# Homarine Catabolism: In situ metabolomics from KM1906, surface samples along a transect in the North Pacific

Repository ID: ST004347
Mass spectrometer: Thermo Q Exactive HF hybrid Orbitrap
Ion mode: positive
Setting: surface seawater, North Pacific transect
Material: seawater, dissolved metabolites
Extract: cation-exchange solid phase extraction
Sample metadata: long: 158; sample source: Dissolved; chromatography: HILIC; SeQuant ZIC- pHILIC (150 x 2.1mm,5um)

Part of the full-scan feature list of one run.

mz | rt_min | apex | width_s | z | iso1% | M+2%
127.087 | 8.27 | 2.4e4 | 96 | - | - | -
318.939 | 8.27 | 1.9e4 | 21 | - | - | -
140.082 | 8.27 | 1.8e4 | 39 | - | - | -
143.107 | 8.28 | 1.9e4 | 20 | - | - | -
680.480 | 8.28 | 1.8e4 | 33 | - | - | -
121.032 | 8.30 | 6.1e4 | 6 | - | - | -
141.983 | 8.30 | 2.0e4 | 11 | - | - | -
188.948 | 8.30 | 1.7e4 | 7 | - | - | -
158.137 | 8.30 | 1.7e4 | 8 | - | - | -
170.118 | 8.30 | 1.6e4 | 9 | - | - | -
135.055 | 8.30 | 1.6e4 | 6 | - | - | -
136.022 | 8.31 | 7.5e4 | 49 | - | - | -
164.045 | 8.31 | 6.0e4 | 21 | - | - | -
132.066 | 8.31 | 2.9e4 | 25 | - | - | -
63.064 | 8.31 | 2.6e4 | 74 | - | - | -
143.082 | 8.31 | 2.1e4 | 22 | - | - | -
167.045 | 8.33 | 5.3e4 | 20 | - | - | -
149.035 | 8.33 | 3.1e4 | 19 | - | - | -
72.045 | 8.33 | 1.9e4 | 4 | - | - | -
222.112 | 8.34 | 8.5e4 | 20 | - | - | -
185.092 | 8.34 | 4.7e4 | 19 | - | - | -
114.055 | 8.34 | 3.5e4 | 19 | - | - | -
200.968 | 8.34 | 2.7e4 | 124 | - | - | -
397.916 | 8.34 | 2.3e4 | 57 | - | - | -
105.068 | 8.34 | 2.3e4 | 62 | - | - | -
109.065 | 8.34 | 2.0e4 | 69 | - | - | -
185.117 | 8.34 | 2.0e4 | 32 | - | - | -
243.055 | 8.34 | 1.7e4 | 7 | - | - | -
200.058 | 8.36 | 1.8e4 | 6 | - | - | -
168.158 | 8.36 | 1.7e4 | 7 | - | - | -
87.064 | 8.36 | 1.7e4 | 11 | - | - | -
279.903 | 8.37 | 2.1e4 | 45 | - | - | -
209.013 | 8.37 | 1.8e4 | 30 | - | - | -
416.373 | 8.37 | 1.7e4 | 9 | - | - | -
176.039 | 8.37 | 1.7e4 | 17 | - | - | -
228.123 | 8.37 | 1.6e4 | 25 | - | - | -
111.069 | 8.39 | 3.0e4 | 19 | - | - | -
340.348 | 8.39 | 2.4e4 | 14 | - | - | -
425.266 | 8.39 | 2.1e4 | 36 | - | - | -
183.102 | 8.39 | 2.0e4 | 14 | - | - | -
185.076 | 8.39 | 1.8e4 | 11 | - | - | -
430.024 | 8.39 | 1.8e4 | 11 | - | - | -
82.066 | 8.39 | 1.6e4 | 25 | - | - | -
152.057 | 8.40 | 7.2e4 | 19 | - | - | -
141.038 | 8.40 | 6.1e4 | 19 | - | - | -
178.039 | 8.40 | 4.4e4 | 16 | - | - | -
138.027 | 8.40 | 4.2e4 | 18 | - | - | -
108.045 | 8.40 | 2.7e4 | 23 | - | - | -
154.057 | 8.42 | 8.2e4 | 20 | - | - | -
230.048 | 8.42 | 5.7e4 | 19 | - | - | -
107.049 | 8.42 | 5.6e4 | 33 | - | - | -
136.039 | 8.42 | 3.6e4 | 23 | - | - | -
316.188 | 8.42 | 3.3e4 | 42 | - | - | -
182.048 | 8.42 | 3.2e4 | 18 | - | - | -
331.083 | 8.42 | 3.0e4 | 13 | - | - | -
157.074 | 8.42 | 2.9e4 | 20 | - | - | -
174.039 | 8.42 | 2.1e4 | 9 | - | - | -
228.143 | 8.42 | 2.0e4 | 17 | - | - | -
243.207 | 8.42 | 1.9e4 | 52 | - | - | -
144.063 | 8.42 | 1.8e4 | 7 | - | - | -
262.144 | 8.42 | 1.7e4 | 13 | - | - | -
116.053 | 8.42 | 1.6e4 | 10 | - | - | -
148.097 | 8.44 | 5.1e4 | 44 | - | - | -
227.273 | 8.44 | 2.6e4 | 50 | - | - | -
162.059 | 8.44 | 2.5e4 | 19 | - | - | -
199.018 | 8.44 | 2.5e4 | 19 | - | - | -
181.061 | 8.44 | 2.1e4 | 19 | - | - | -
332.185 | 8.44 | 2.1e4 | 64 | - | - | -
186.149 | 8.44 | 1.9e4 | 15 | - | - | -
216.107 | 8.44 | 1.7e4 | 14 | - | - | -
142.086 | 8.44 | 1.7e4 | 61 | - | - | -
280.900 | 8.44 | 1.6e4 | 9 | - | - | -
162.112 | 8.45 | 6.5e4 | 35 | - | - | -
218.062 | 8.45 | 5.9e4 | 17 | - | - | -
276.128 | 8.45 | 2.7e4 | 15 | - | - | -
294.076 | 8.45 | 2.4e4 | 31 | - | - | -
202.144 | 8.45 | 1.7e4 | 37 | - | - | -
157.097 | 8.47 | 3.1e4 | 47 | - | - | -
202.108 | 8.47 | 1.9e4 | 6 | - | - | -
145.170 | 8.47 | 1.6e4 | 22 | - | - | -
136.112 | 8.47 | 1.6e4 | 12 | - | - | -
130.123 | 8.47 | 1.6e4 | 15 | - | - | -
138.091 | 8.47 | 1.6e4 | 16 | - | - | -
189.123 | 8.47 | 1.6e4 | 23 | - | - | -
156.051 | 8.48 | 4.8e4 | 17 | - | - | -
300.885 | 8.48 | 3.5e4 | 40 | - | - | -
213.094 | 8.48 | 2.0e4 | 21 | - | - | -
251.985 | 8.48 | 1.9e4 | 112 | - | - | -
156.038 | 8.48 | 1.9e4 | 19 | - | - | -
318.939 | 8.48 | 1.6e4 | 9 | - | - | -
244.263 | 8.48 | 1.6e4 | 13 | - | - | -
173.092 | 8.50 | 1.6e4 | 19 | - | - | -
226.211 | 8.50 | 1.6e4 | 44 | - | - | -
258.117 | 8.51 | 4.9e4 | 19 | - | - | -
185.076 | 8.51 | 2.1e4 | 10 | - | - | -
166.975 | 8.51 | 1.9e4 | 10 | - | - | -
158.137 | 8.51 | 1.8e4 | 14 | - | - | -
142.041 | 8.51 | 1.6e4 | 18 | - | - | -
193.010 | 8.53 | 6.7e4 | 18 | - | - | -
240.918 | 8.53 | 2.3e4 | 38 | - | - | -
402.884 | 8.53 | 2.2e4 | 41 | - | - | -
129.102 | 8.53 | 1.9e4 | 67 | - | - | -
153.077 | 8.53 | 1.8e4 | 32 | - | - | -
154.086 | 8.53 | 1.7e4 | 8 | - | - | -
227.276 | 8.53 | 1.6e4 | 10 | - | - | -
144.927 | 8.54 | 4.1e4 | 27 | - | - | -
292.060 | 8.54 | 3.4e4 | 7 | - | - | -
180.102 | 8.54 | 3.1e4 | 26 | - | - | -
256.165 | 8.54 | 2.7e4 | 60 | - | - | -
208.181 | 8.54 | 2.2e4 | 5 | - | - | -
234.918 | 8.54 | 1.8e4 | 24 | - | - | -
196.080 | 8.54 | 1.7e4 | 38 | - | - | -
236.149 | 8.56 | 3.4e4 | 20 | - | - | -
120.066 | 8.56 | 2.1e4 | 22 | - | - | -
194.997 | 8.56 | 1.9e4 | 8 | - | - | -
179.045 | 8.57 | 3.0e4 | 26 | - | - | -
473.897 | 8.57 | 1.9e4 | 7 | - | - | -
99.092 | 8.57 | 1.8e4 | 8 | - | - | -
79.125 | 8.60 | 3.3e4 | 17 | - | - | -
107.967 | 8.60 | 3.2e4 | 38 | - | - | -
139.075 | 8.60 | 1.9e4 | 10 | - | - | -
278.903 | 8.62 | 1.1e5 | 43 | - | - | -
125.130 | 8.62 | 1.0e5 | 18 | - | - | -
256.059 | 8.62 | 2.4e4 | 36 | - | - | -
143.081 | 8.62 | 2.4e4 | 20 | - | - | -
75.094 | 8.62 | 2.2e4 | 158 | - | - | -
261.144 | 8.62 | 1.8e4 | 5 | - | - | -
249.185 | 8.62 | 1.6e4 | 21 | - | - | -
438.829 | 8.62 | 1.6e4 | 15 | - | - | -
134.071 | 8.64 | 3.0e4 | 12 | - | - | -
168.158 | 8.64 | 1.8e4 | 20 | - | - | -
142.080 | 8.65 | 4.6e4 | 7 | - | - | -
352.909 | 8.65 | 2.6e4 | 39 | - | - | -
231.040 | 8.65 | 2.0e4 | 7 | - | - | -
102.067 | 8.65 | 1.7e4 | 22 | - | - | -
140.082 | 8.65 | 1.6e4 | 12 | - | - | -
160.097 | 8.67 | 9.2e4 | 19 | - | - | -
170.100 | 8.67 | 5.3e4 | 17 | - | - | -
416.847 | 8.67 | 2.9e4 | 38 | - | - | -
204.114 | 8.67 | 2.5e4 | 17 | - | - | -
234.134 | 8.67 | 2.2e4 | 36 | - | - | -
180.984 | 8.68 | 9.4e4 | 17 | - | - | -
165.058 | 8.68 | 3.9e4 | 18 | - | - | -
113.033 | 8.68 | 2.8e4 | 29 | - | - | -
140.053 | 8.68 | 2.7e4 | 22 | - | - | -
445.165 | 8.68 | 2.7e4 | 38 | - | - | -
319.054 | 8.68 | 1.8e4 | 18 | - | - | -
78.956 | 8.68 | 1.8e4 | 32 | - | - | -
128.071 | 8.68 | 1.7e4 | 12 | - | - | -
356.880 | 8.70 | 6.7e4 | 39 | - | - | -
212.033 | 8.70 | 2.7e4 | 32 | - | - | -
395.053 | 8.70 | 2.5e4 | 13 | - | - | -
395.920 | 8.70 | 2.3e4 | 82 | - | - | -
129.066 | 8.70 | 1.9e4 | 19 | - | - | -
318.939 | 8.70 | 1.8e4 | 21 | - | - | -
222.950 | 8.70 | 1.7e4 | 9 | - | - | -
218.936 | 8.71 | 5.9e4 | 45 | - | - | -
166.086 | 8.71 | 2.3e4 | 45 | - | - | -
109.076 | 8.71 | 2.2e4 | 75 | - | - | -
224.992 | 8.71 | 1.9e4 | 15 | - | - | -
130.065 | 8.71 | 1.6e4 | 18 | - | - | -
194.103 | 8.73 | 2.5e4 | 22 | - | - | -
117.139 | 8.74 | 2.5e4 | 76 | - | - | -
378.862 | 8.74 | 2.2e4 | 37 | - | - | -
313.996 | 8.76 | 4.9e4 | 82 | - | - | -
206.045 | 8.76 | 3.1e4 | 23 | - | - | -
115.050 | 8.76 | 2.9e4 | 25 | - | - | -
338.870 | 8.76 | 2.8e4 | 27 | - | - | -
170.045 | 8.76 | 1.9e4 | 10 | - | - | -
475.893 | 8.76 | 1.9e4 | 14 | - | - | -
127.050 | 8.78 | 8.9e4 | 18 | - | - | -
322.910 | 8.78 | 2.9e4 | 46 | - | - | -
343.154 | 8.78 | 2.1e4 | 47 | - | - | -
289.248 | 8.78 | 1.6e4 | 14 | - | - | -
161.983 | 8.79 | 1.9e4 | 12 | - | - | -
266.100 | 8.79 | 1.8e4 | 30 | - | - | -
229.082 | 8.81 | 3.4e4 | 17 | - | - | -
340.348 | 8.81 | 1.9e4 | 33 | - | - | -
164.071 | 8.82 | 5.4e4 | 19 | - | - | -
200.070 | 8.82 | 4.9e4 | 19 | - | - | -
168.946 | 8.82 | 2.3e4 | 37 | - | - | -
235.041 | 8.84 | 3.5e4 | 16 | - | - | -
244.263 | 8.85 | 1.8e4 | 14 | - | - | -
158.137 | 8.85 | 1.6e4 | 11 | - | - | -
118.050 | 8.87 | 3.4e4 | 15 | - | - | -
100.040 | 8.88 | 7.0e4 | 22 | - | - | -
135.016 | 8.88 | 2.0e4 | 12 | - | - | -
256.118 | 8.88 | 2.0e4 | 10 | - | - | -
168.158 | 8.90 | 1.6e4 | 8 | - | - | -
168.065 | 8.92 | 3.6e4 | 22 | - | - | -
268.060 | 8.92 | 3.3e4 | 54 | - | - | -
224.128 | 8.93 | 4.0e4 | 18 | - | - | -
195.000 | 8.93 | 2.6e4 | 17 | - | - | -
276.895 | 8.93 | 2.5e4 | 10 | - | - | -
191.045 | 8.95 | 2.0e4 | 16 | - | - | -
155.118 | 8.96 | 2.0e4 | 16 | - | - | -
114.038 | 8.96 | 1.7e4 | 16 | - | - | -
213.060 | 8.98 | 1.1e5 | 19 | - | - | -
227.201 | 8.98 | 1.8e4 | 13 | - | - | -
106.053 | 8.98 | 1.8e4 | 69 | - | - | -
242.223 | 8.98 | 1.6e4 | 9 | - | - | -
148.039 | 8.99 | 2.2e4 | 28 | - | - | -
155.081 | 9.01 | 8.6e4 | 17 | - | - | -
184.060 | 9.01 | 3.0e4 | 26 | - | - | -
218.045 | 9.01 | 2.2e4 | 26 | - | - | -
312.229 | 9.01 | 1.6e4 | 7 | - | - | -
232.060 | 9.03 | 4.0e4 | 36 | - | - | -
205.993 | 9.03 | 2.2e4 | 26 | - | - | -
144.081 | 9.03 | 2.1e4 | 11 | - | - | -
211.096 | 9.03 | 2.0e4 | 61 | - | - | -
143.107 | 9.03 | 1.6e4 | 15 | - | - | -
190.050 | 9.04 | 9.4e4 | 20 | - | - | -
349.994 | 9.04 | 5.7e4 | 26 | - | - | -
257.153 | 9.04 | 5.0e4 | 21 | - | - | -
85.051 | 9.04 | 4.0e4 | 11 | - | - | -
520.355 | 9.04 | 3.1e4 | 17 | - | - | -
123.055 | 9.04 | 2.7e4 | 17 | - | - | -
97.051 | 9.04 | 1.9e4 | 7 | - | - | -
117.114 | 9.04 | 1.8e4 | 7 | - | - | -
73.040 | 9.04 | 1.8e4 | 26 | - | - | -
263.952 | 9.04 | 1.6e4 | 11 | - | - | -
226.107 | 9.06 | 4.2e4 | 36 | - | - | -
285.200 | 9.06 | 2.2e4 | 52 | - | - | -
233.055 | 9.06 | 2.1e4 | 15 | - | - | -
117.074 | 9.06 | 2.0e4 | 19 | - | - | -
172.039 | 9.06 | 1.9e4 | 13 | - | - | -
186.149 | 9.06 | 1.7e4 | 21 | - | - | -
142.080 | 9.06 | 1.7e4 | 29 | - | - | -
135.080 | 9.06 | 1.6e4 | 8 | - | - | -
237.936 | 9.07 | 1.1e5 | 16 | - | - | -
125.119 | 9.07 | 2.7e4 | 15 | - | - | -
98.060 | 9.07 | 2.5e4 | 122 | - | - | -
256.165 | 9.07 | 2.3e4 | 21 | - | - | -
147.076 | 9.07 | 2.2e4 | 5 | - | - | -
113.046 | 9.07 | 2.1e4 | 8 | - | - | -
110.060 | 9.07 | 2.0e4 | 56 | - | - | -
154.086 | 9.07 | 2.0e4 | 47 | - | - | -
102.067 | 9.07 | 1.9e4 | 23 | - | - | -
108.045 | 9.07 | 1.9e4 | 15 | - | - | -
417.146 | 9.07 | 1.8e4 | 9 | - | - | -
71.050 | 9.07 | 1.7e4 | 12 | - | - | -
124.112 | 9.09 | 3.1e4 | 19 | - | - | -
407.953 | 9.09 | 2.9e4 | 22 | - | - | -
126.053 | 9.09 | 2.4e4 | 67 | - | - | -
180.040 | 9.09 | 2.0e4 | 12 | - | - | -
169.086 | 9.09 | 1.6e4 | 8 | - | - | -
294.076 | 9.11 | 3.5e4 | 18 | - | - | -
170.117 | 9.11 | 2.5e4 | 7 | - | - | -
372.089 | 9.11 | 2.5e4 | 13 | - | - | -
254.823 | 9.11 | 2.2e4 | 24 | - | - | -
84.081 | 9.11 | 2.0e4 | 38 | - | - | -
313.176 | 9.11 | 1.7e4 | 55 | - | - | -
718.023 | 9.11 | 1.6e4 | 9 | - | - | -
208.061 | 9.11 | 1.6e4 | 10 | - | - | -
148.034 | 9.12 | 4.7e4 | 34 | - | - | -
270.039 | 9.12 | 3.1e4 | 17 | - | - | -
145.097 | 9.12 | 3.0e4 | 12 | - | - | -
136.062 | 9.12 | 2.6e4 | 29 | - | - | -
713.067 | 9.12 | 2.5e4 | 4 | - | - | -
409.950 | 9.12 | 2.4e4 | 22 | - | - | -
289.176 | 9.12 | 2.3e4 | 33 | - | - | -
141.983 | 9.12 | 2.1e4 | 25 | - | - | -
227.200 | 9.12 | 1.7e4 | 25 | - | - | -
192.123 | 9.12 | 1.6e4 | 9 | - | - | -
76.103 | 9.14 | 9.4e4 | 19 | - | - | -
167.078 | 9.14 | 2.9e4 | 18 | - | - | -
122.060 | 9.14 | 2.4e4 | 38 | - | - | -
258.040 | 9.14 | 2.1e4 | 16 | - | - | -
371.326 | 9.14 | 1.9e4 | 12 | - | - | -
332.185 | 9.14 | 1.7e4 | 29 | - | - | -
120.096 | 9.15 | 3.7e4 | 14 | - | - | -
152.071 | 9.15 | 3.2e4 | 24 | - | - | -
227.270 | 9.15 | 2.0e4 | 11 | - | - | -
104.024 | 9.15 | 1.9e4 | 10 | - | - | -
115.076 | 9.15 | 1.8e4 | 21 | - | - | -
114.066 | 9.15 | 1.8e4 | 27 | - | - | -
140.107 | 9.15 | 1.7e4 | 54 | - | - | -
373.095 | 9.17 | 9.7e4 | 16 | - | - | -
207.040 | 9.17 | 3.7e4 | 14 | - | - | -
75.097 | 9.17 | 3.2e4 | 11 | - | - | -
176.034 | 9.17 | 3.0e4 | 10 | - | - | -
164.141 | 9.17 | 2.3e4 | 14 | - | - | -
151.096 | 9.17 | 2.3e4 | 106 | - | - | -
516.805 | 9.17 | 1.9e4 | 24 | - | - | -
209.013 | 9.17 | 1.6e4 | 34 | - | - | -
244.060 | 9.18 | 7.1e4 | 22 | - | - | -
418.153 | 9.18 | 5.8e4 | 16 | - | - | -
124.039 | 9.18 | 5.6e4 | 17 | - | - | -
456.883 | 9.18 | 2.3e4 | 29 | - | - | -
202.107 | 9.18 | 2.1e4 | 22 | - | - | -
149.035 | 9.18 | 1.7e4 | 15 | - | - | -
158.081 | 9.18 | 1.7e4 | 37 | - | - | -
194.045 | 9.20 | 7.3e4 | 14 | - | - | -
244.118 | 9.20 | 5.7e4 | 69 | - | - | -
294.032 | 9.20 | 4.4e4 | 29 | - | - | -
201.092 | 9.20 | 3.9e4 | 14 | - | - | -
96.922 | 9.20 | 3.6e4 | 26 | - | - | -
230.916 | 9.20 | 3.1e4 | 51 | - | - | -
256.821 | 9.20 | 2.8e4 | 20 | - | - | -
174.994 | 9.20 | 2.6e4 | 35 | - | - | -
140.143 | 9.20 | 2.4e4 | 36 | - | - | -
249.185 | 9.20 | 2.1e4 | 20 | - | - | -
222.112 | 9.20 | 2.0e4 | 18 | - | - | -
185.154 | 9.20 | 2.0e4 | 19 | - | - | -
198.128 | 9.20 | 1.9e4 | 10 | - | - | -
518.801 | 9.20 | 1.8e4 | 9 | - | - | -
156.984 | 9.20 | 1.7e4 | 21 | - | - | -
140.903 | 9.22 | 3.6e4 | 24 | - | - | -
314.147 | 9.22 | 2.2e4 | 101 | - | - | -
356.279 | 9.22 | 1.8e4 | 85 | - | - | -
179.064 | 9.22 | 1.8e4 | 35 | - | - | -
130.065 | 9.22 | 1.7e4 | 18 | - | - | -
89.060 | 9.22 | 1.6e4 | 16 | - | - | -
119.086 | 9.22 | 1.6e4 | 15 | - | - | -
265.177 | 9.23 | 9.7e4 | 92 | - | - | -
138.906 | 9.23 | 5.6e4 | 26 | - | - | -
120.102 | 9.23 | 2.9e4 | 17 | - | - | -
198.011 | 9.23 | 2.8e4 | 22 | - | - | -
210.930 | 9.23 | 1.9e4 | 8 | - | - | -
136.076 | 9.23 | 1.6e4 | 31 | - | - | -
351.991 | 9.25 | 4.1e4 | 28 | - | - | -
458.846 | 9.25 | 3.3e4 | 34 | - | - | -
312.871 | 9.25 | 2.0e4 | 9 | - | - | -
142.086 | 9.25 | 1.8e4 | 6 | - | - | -
156.102 | 9.25 | 1.8e4 | 19 | - | - | -
155.118 | 9.25 | 1.7e4 | 33 | - | - | -
180.982 | 9.25 | 1.7e4 | 8 | - | - | -
113.060 | 9.25 | 1.6e4 | 45 | - | - | -
140.082 | 9.25 | 1.6e4 | 9 | - | - | -
198.862 | 9.26 | 3.5e4 | 26 | - | - | -
196.865 | 9.26 | 3.3e4 | 26 | - | - | -
574.853 | 9.26 | 2.3e4 | 9 | - | - | -
183.102 | 9.26 | 2.1e4 | 42 | - | - | -
193.134 | 9.26 | 1.6e4 | 23 | - | - | -
143.081 | 9.28 | 2.3e4 | 22 | - | - | -
258.818 | 9.28 | 1.9e4 | 21 | - | - | -
260.055 | 9.28 | 1.8e4 | 10 | - | - | -
96.033 | 9.29 | 1.9e4 | 79 | - | - | -
129.102 | 9.33 | 1.6e4 | 10 | - | - | -
278.892 | 9.34 | 2.0e4 | 9 | - | - | -
140.959 | 9.36 | 6.7e4 | 56 | - | - | -
133.061 | 9.36 | 3.5e4 | 21 | - | - | -
77.039 | 9.36 | 2.5e4 | 26 | - | - | -
274.932 | 9.36 | 1.8e4 | 21 | - | - | -
153.077 | 9.36 | 1.8e4 | 45 | - | - | -
283.071 | 9.36 | 1.7e4 | 7 | - | - | -
189.950 | 9.37 | 8.3e4 | 14 | - | - | -
191.948 | 9.37 | 8.0e4 | 16 | - | - | -
186.185 | 9.37 | 2.7e4 | 79 | - | - | -
336.862 | 9.37 | 2.6e4 | 17 | - | - | -
416.216 | 9.37 | 1.9e4 | 9 | - | - | -
445.165 | 9.37 | 1.8e4 | 25 | - | - | -
105.070 | 9.37 | 1.8e4 | 23 | - | - | -
261.143 | 9.37 | 1.6e4 | 40 | - | - | -
208.169 | 9.37 | 1.6e4 | 29 | - | - | -
276.895 | 9.41 | 3.1e4 | 16 | - | - | -
414.839 | 9.41 | 1.9e4 | 15 | - | - | -
228.123 | 9.41 | 1.6e4 | 58 | - | - | -
115.050 | 9.42 | 5.5e4 | 20 | - | - | -
124.100 | 9.44 | 3.0e4 | 15 | - | - | -
151.112 | 9.44 | 2.0e4 | 50 | - | - | -
165.139 | 9.44 | 1.6e4 | 26 | - | - | -
102.067 | 9.45 | 2.2e4 | 23 | - | - | -
66.034 | 9.45 | 2.0e4 | 165 | - | - | -
230.065 | 9.45 | 2.0e4 | 43 | - | - | -
235.080 | 9.47 | 6.6e4 | 191 | - | - | -
258.040 | 9.47 | 2.0e4 | 13 | - | - | -
343.154 | 9.47 | 1.8e4 | 40 | - | - | -
211.096 | 9.47 | 1.8e4 | 12 | - | - | -
398.913 | 9.47 | 1.7e4 | 11 | - | - | -
141.051 | 9.47 | 1.6e4 | 23 | - | - | -
149.117 | 9.49 | 2.1e4 | 57 | - | - | -
71.050 | 9.49 | 2.0e4 | 54 | - | - | -
157.170 | 9.49 | 1.6e4 | 27 | - | - | -
212.033 | 9.50 | 3.1e4 | 63 | - | - | -
251.223 | 9.50 | 2.0e4 | 18 | - | - | -
165.066 | 9.50 | 1.7e4 | 16 | - | - | -
140.037 | 9.50 | 1.6e4 | 22 | - | - | -
134.081 | 9.52 | 4.3e4 | 22 | - | - | -
340.348 | 9.52 | 1.7e4 | 13 | - | - | -
185.154 | 9.52 | 1.6e4 | 20 | - | - | -
166.086 | 9.53 | 1.6e4 | 20 | - | - | -
133.105 | 9.55 | 2.5e4 | 16 | - | - | -
234.133 | 9.55 | 1.9e4 | 38 | - | - | -
170.117 | 9.55 | 1.7e4 | 64 | - | - | -
73.077 | 9.56 | 6.2e4 | 230 | - | - | -
60.058 | 9.56 | 5.4e4 | 112 | - | - | -
174.112 | 9.56 | 2.0e4 | 45 | - | - | -
268.249 | 9.56 | 1.7e4 | 15 | - | - | -
185.165 | 9.59 | 2.0e4 | 36 | - | - | -
167.045 | 9.61 | 3.5e4 | 16 | - | - | -
170.075 | 9.63 | 8.8e4 | 17 | - | - | -
247.049 | 9.63 | 3.0e4 | 14 | - | - | -
253.028 | 9.63 | 2.8e4 | 21 | - | - | -
424.124 | 9.63 | 1.6e4 | 8 | - | - | -
171.068 | 9.64 | 8.2e4 | 16 | - | - | -
151.061 | 9.64 | 5.1e4 | 19 | - | - | -
180.102 | 9.64 | 1.7e4 | 22 | - | - | -
402.884 | 9.66 | 2.1e4 | 29 | - | - | -
111.017 | 9.66 | 1.7e4 | 16 | - | - | -
